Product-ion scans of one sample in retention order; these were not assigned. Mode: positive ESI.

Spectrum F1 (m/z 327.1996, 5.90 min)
91.057 60
105.072 53
109.072 53
117.054 79
119.089 40
120.090 40
138.110 45
155.130 40
173.120 52
183.204 43
191.008 45
207.170 50
231.072 100
275.202 50
281.250 45
307.265 57
309.244 45
327.199 48

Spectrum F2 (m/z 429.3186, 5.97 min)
97.071 8
123.116 7
155.103 8
163.128 6
183.138 12
189.116 7
206.120 8
215.189 8
222.148 6
271.215 6
300.240 8
388.940 6
392.298 6
397.307 6
409.261 6
427.259 7
427.303 7
429.318 100

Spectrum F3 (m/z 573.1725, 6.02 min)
97.103 5
136.007 5
149.098 5
197.086 5
221.120 5
239.139 5
287.142 4
365.132 5
417.251 4
455.328 4
481.239 4
489.314 4
495.377 4
510.414 4
563.314 5
571.261 7
571.389 5
573.172 100

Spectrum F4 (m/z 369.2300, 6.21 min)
91.054 8
99.075 7
107.071 100
107.103 7
109.103 7
114.135 7
129.055 7
133.106 6
145.127 9
175.149 6
185.028 8
187.030 20
205.038 7
207.145 8
289.218 7
303.191 7
333.211 21
353.250 8

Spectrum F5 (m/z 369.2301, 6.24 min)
89.037 10
89.062 12
107.043 10
107.071 100
107.111 11
108.074 13
124.992 14
125.081 10
133.099 11
159.006 9
171.085 15
187.000 12
187.028 21
189.020 10
289.282 14
322.307 13
347.204 11
367.365 18

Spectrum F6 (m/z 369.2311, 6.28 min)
89.057 15
107.070 100
119.077 11
137.073 9
151.145 9
170.980 10
183.217 8
199.036 8
205.037 9
217.139 8
234.102 9
238.218 9
254.225 9
289.272 18
294.268 10
350.301 15
353.193 9
367.369 17

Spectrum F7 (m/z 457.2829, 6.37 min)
89.064 8
131.078 6
133.085 10
134.089 5
139.119 5
191.140 5
195.124 28
205.197 5
272.795 5
297.706 6
341.095 5
376.262 5
377.327 100
378.329 31
379.339 13
433.156 5
433.195 6
455.325 6

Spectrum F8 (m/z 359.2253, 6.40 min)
109.059 15
113.096 15
119.086 14
163.083 17
164.081 15
171.012 21
176.157 19
177.022 15
177.113 16
177.163 15
197.195 14
242.180 16
265.286 17
277.214 15
283.269 29
341.220 25
342.220 22
359.226 100

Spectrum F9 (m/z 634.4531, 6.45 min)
105.035 15
129.086 13
133.086 23
175.154 15
177.114 36
184.071 21
214.130 15
235.138 15
247.140 13
247.200 29
257.193 15
329.198 13
365.120 14
443.346 19
613.864 16
617.428 35
618.424 22
634.453 100

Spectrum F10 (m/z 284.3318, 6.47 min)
95.086 5
99.116 5
105.070 5
107.087 6
109.063 4
115.075 5
139.139 5
153.129 5
163.153 5
171.105 5
171.139 6
181.163 6
183.133 4
195.169 4
217.174 5
247.238 5
265.243 7
284.330 100

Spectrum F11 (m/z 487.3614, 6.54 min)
89.058 5
115.077 3
133.084 7
174.127 3
175.104 3
177.117 4
178.118 3
225.167 3
245.137 3
263.181 3
301.725 3
360.212 3
361.225 3
394.275 3
447.290 3
467.377 3
485.339 12
487.359 100

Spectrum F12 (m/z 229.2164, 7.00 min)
84.080 36
85.102 39
89.060 28
100.045 25
100.122 31
101.062 18
103.077 34
105.068 31
125.099 25
149.061 29
155.994 22
168.141 34
183.128 22
191.162 18
193.119 23
211.165 17
211.205 30
229.220 100

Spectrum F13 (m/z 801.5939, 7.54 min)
133.084 46
134.083 14
177.110 33
178.113 14
221.136 12
222.154 13
248.044 19
280.176 14
327.198 15
407.217 13
443.279 20
444.282 15
485.298 18
486.343 12
590.376 12
591.352 15
769.465 13
801.592 100

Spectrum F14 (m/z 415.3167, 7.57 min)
99.080 3
101.098 6
115.076 11
115.112 54
117.091 100
118.094 7
135.103 5
173.154 25
175.134 54
176.138 10
231.196 4
233.175 39
251.182 6
291.218 12
309.226 4
349.257 8
399.346 4
408.305 4

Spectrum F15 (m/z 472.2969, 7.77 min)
115.112 56
173.153 33
189.005 36
191.022 21
209.031 38
217.141 21
231.198 18
248.062 19
249.064 38
255.062 20
308.096 26
313.273 33
349.699 18
365.135 21
370.167 19
386.219 20
402.185 20
472.300 100

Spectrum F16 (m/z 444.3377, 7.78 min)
99.081 3
101.096 5
115.076 6
115.112 40
116.115 3
117.091 100
118.095 6
135.100 3
173.153 23
175.134 60
176.135 10
233.175 29
234.178 5
291.216 7
309.225 3
349.258 4
367.268 4

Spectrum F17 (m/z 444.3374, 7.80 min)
99.082 4
101.098 7
115.076 8
115.112 54
117.092 100
118.095 6
135.102 4
173.124 4
173.154 31
174.156 4
175.134 59
176.137 6
231.196 3
233.175 30
234.179 3
291.216 13

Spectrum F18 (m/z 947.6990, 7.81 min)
115.093 25
115.111 54
117.092 35
173.154 89
173.186 35
175.138 23
189.150 29
231.195 100
235.193 26
249.206 25
289.240 48
365.295 27
867.576 52
887.667 89
888.614 25
888.676 81
889.678 32
943.550 27

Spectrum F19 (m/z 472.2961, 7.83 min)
115.112 33
151.150 24
159.089 27
173.145 30
193.017 24
217.143 68
231.172 31
233.176 32
234.091 25
262.075 29
313.273 62
362.143 36
363.159 42
365.097 29
423.190 28
455.374 100
456.388 50
472.290 42

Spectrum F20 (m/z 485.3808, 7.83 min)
101.091 3
116.929 4
118.090 3
170.115 3
173.133 3
173.152 5
189.007 3
221.173 3
226.145 3
240.265 3
244.156 3
252.053 3
314.219 3
327.301 4
439.308 3
445.373 4
474.287 3
485.381 100

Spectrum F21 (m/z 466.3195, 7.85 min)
87.079 5
115.112 27
117.093 10
127.076 5
133.085 8
173.155 6
177.110 7
179.119 5
214.154 11
220.034 5
231.192 10
272.193 5
420.860 6
445.234 5
445.367 6
446.319 5
463.371 5
466.319 100

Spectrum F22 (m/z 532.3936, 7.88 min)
81.031 14
99.080 41
101.095 11
115.075 12
117.092 71
157.123 100
158.127 18
175.133 40
206.137 13
215.164 37
233.174 54
235.160 12
273.206 12
291.217 29
429.280 10
487.324 10
529.407 28
530.407 22

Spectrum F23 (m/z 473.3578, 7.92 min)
99.080 7
101.095 8
115.076 11
115.111 42
116.115 5
117.091 100
118.095 7
135.102 9
159.136 4
173.120 4
173.155 31
174.154 4
175.133 54
176.136 8
231.162 5
233.176 26
291.217 13
309.230 4

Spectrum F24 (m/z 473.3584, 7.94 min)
99.079 7
101.096 6
115.075 8
115.112 50
116.114 4
117.091 100
118.094 9
135.102 5
173.117 4
173.154 34
174.155 5
175.133 62
176.136 6
233.175 29
234.178 7
291.217 8
349.260 4

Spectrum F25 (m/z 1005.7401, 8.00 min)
115.111 49
117.089 20
173.154 100
174.159 26
175.128 16
191.165 36
231.196 68
233.174 33
249.205 25
347.277 19
365.283 22
367.266 17
425.314 15
523.405 19
945.706 83
946.715 48
947.703 14
948.712 15

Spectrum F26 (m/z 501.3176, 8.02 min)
115.111 48
117.091 34
173.152 31
191.005 23
209.027 19
247.048 21
251.061 20
258.173 21
259.168 21
262.158 21
304.105 21
307.104 44
326.310 24
365.141 30
423.195 24
498.414 23
499.419 40
501.323 100

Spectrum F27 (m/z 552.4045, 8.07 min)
87.047 15
99.082 20
115.073 31
116.069 15
117.090 68
118.094 27
157.123 67
160.140 18
166.110 16
175.133 100
176.115 14
183.099 15
215.162 32
233.173 27
234.175 17
291.222 15
350.261 18
550.625 98

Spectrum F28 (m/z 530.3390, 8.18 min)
99.083 17
115.111 54
116.117 22
117.089 29
163.009 24
173.155 72
175.133 22
177.022 24
191.019 46
247.049 24
249.064 26
251.061 25
270.141 15
307.078 24
307.223 16
367.135 17
528.830 15
530.342 100

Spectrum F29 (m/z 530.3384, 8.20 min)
116.114 18
117.091 20
173.154 38
175.132 13
189.006 22
191.022 13
233.172 18
246.069 23
247.051 15
249.062 22
307.105 17
309.100 14
320.114 13
361.154 14
365.145 20
481.237 16
528.835 18
530.340 100

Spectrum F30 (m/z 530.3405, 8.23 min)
101.097 46
115.112 100
117.091 77
135.103 33
173.155 79
175.136 76
204.067 36
209.025 37
233.176 100
249.062 52
249.174 34
289.103 36
305.085 33
307.085 44
307.117 45
309.244 33
528.840 68
530.342 75

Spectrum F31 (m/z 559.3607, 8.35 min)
101.097 39
115.112 42
116.123 19
117.091 56
159.142 19
173.153 84
174.072 22
175.131 56
191.015 23
203.089 20
207.015 29
233.173 35
249.051 30
305.090 37
307.099 21
365.149 23
423.190 30
559.358 100

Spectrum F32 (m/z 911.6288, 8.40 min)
99.041 32
247.044 22
268.265 19
279.203 26
417.259 24
423.187 23
445.300 27
447.286 23
543.299 26
559.361 23
579.279 21
642.311 22
811.440 21
861.228 23
880.049 23
903.486 22
908.563 27
909.639 100

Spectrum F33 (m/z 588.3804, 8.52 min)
101.097 31
115.114 34
117.091 24
173.151 25
175.133 24
191.021 23
209.031 14
231.200 14
233.129 19
233.175 17
247.047 15
249.060 23
283.064 14
307.094 19
365.139 23
423.250 15
541.348 14
588.379 100

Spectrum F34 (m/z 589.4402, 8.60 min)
101.095 27
115.075 23
115.112 74
117.091 100
118.094 8
157.123 7
159.140 7
173.153 83
174.157 11
175.133 69
176.136 11
231.195 11
232.201 7
233.175 51
291.216 23
309.226 13
349.258 8
407.298 9

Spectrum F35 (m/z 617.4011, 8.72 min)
115.112 66
117.091 59
135.105 22
173.152 100
175.131 39
177.144 23
191.020 32
231.198 31
233.173 52
247.044 31
291.217 30
307.072 23
307.099 44
365.142 33
407.294 23
423.197 34
614.436 23
617.407 69

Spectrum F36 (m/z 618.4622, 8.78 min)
99.080 4
101.096 11
115.075 15
115.112 69
117.091 100
118.096 4
135.102 4
159.137 5
173.154 66
174.158 9
175.132 72
176.137 8
231.194 10
233.174 36
291.216 14
349.260 12
407.298 8
465.342 4

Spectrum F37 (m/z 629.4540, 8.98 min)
115.076 14
115.111 80
117.091 57
118.097 10
134.121 12
173.154 100
174.156 11
175.132 74
214.153 16
231.195 43
233.174 42
234.178 11
301.221 13
307.253 10
311.222 13
367.264 10
422.385 12
505.370 12

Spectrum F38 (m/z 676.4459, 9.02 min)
101.094 39
115.076 35
115.112 96
117.089 61
173.130 32
173.153 100
174.160 69
175.132 42
191.171 30
233.173 32
234.176 29
249.057 44
251.064 34
307.103 50
309.202 29
407.295 56
425.308 37
676.448 99

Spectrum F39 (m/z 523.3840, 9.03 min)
108.090 79
217.970 25
236.951 25
270.304 100
298.345 88
521.429 75

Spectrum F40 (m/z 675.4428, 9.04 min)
101.097 15
115.067 16
115.113 39
117.091 20
173.153 52
175.133 23
189.146 26
191.022 32
231.195 23
251.060 20
286.171 16
307.099 27
423.197 26
479.223 16
671.972 43
672.347 16
673.941 27
675.443 100

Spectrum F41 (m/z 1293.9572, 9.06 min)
115.112 41
117.090 25
135.101 12
173.154 100
175.133 23
231.196 23
233.176 18
249.207 25
289.238 18
307.247 17
308.245 15
347.279 18
365.289 30
405.317 10
423.332 17
481.369 17
597.463 11
1293.958 51

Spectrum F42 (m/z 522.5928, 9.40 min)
270.314 20
298.343 17
299.357 18
522.590 100

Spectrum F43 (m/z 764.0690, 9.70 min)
101.096 19
115.072 10
115.112 71
117.091 100
173.119 19
173.153 97
174.159 21
175.133 74
176.137 16
231.161 20
231.194 47
233.173 78
249.218 10
291.217 16
349.261 27
367.272 13
465.335 18
639.471 14

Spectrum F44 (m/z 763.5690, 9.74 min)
99.086 16
115.073 15
115.113 76
116.118 14
117.092 93
135.103 15
159.137 13
173.154 100
175.132 63
176.129 13
217.180 14
231.194 27
233.171 45
234.169 15
291.216 23
349.258 17
407.303 23
581.435 14

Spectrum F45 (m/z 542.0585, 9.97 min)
101.094 18
115.112 74
117.091 100
173.101 15
173.153 55
174.155 19
175.131 53
187.119 15
191.158 15
214.149 16
231.190 24
233.173 56
245.134 17
350.257 27
429.272 19
430.289 21
487.318 19
507.497 19

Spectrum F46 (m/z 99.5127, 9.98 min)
74.937 34
76.943 33
84.997 56
88.004 66
89.001 38
93.085 26
93.949 23
97.009 100

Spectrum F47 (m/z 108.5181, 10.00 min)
74.937 58
87.004 47
89.011 68
97.950 40
98.015 100
99.949 25
100.013 49

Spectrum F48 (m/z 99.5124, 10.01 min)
79.000 100
79.016 36
87.004 77
88.005 84
91.029 73
97.012 84
97.950 66
98.007 68

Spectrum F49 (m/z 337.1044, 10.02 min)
176.075 14
194.958 18
214.853 8
220.876 13
258.860 11
268.040 14
273.110 12
286.049 11
292.825 15
293.108 4
302.861 18
309.941 25
331.801 23
332.821 20
333.850 8
337.101 100

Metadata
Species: Homo sapiens
Instrument: maXis
Method: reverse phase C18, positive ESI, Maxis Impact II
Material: skin swab, armpit
Clinical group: healthy
Time: Week 11
Project: Lululemon clothes study
Keywords: clothes, beauty
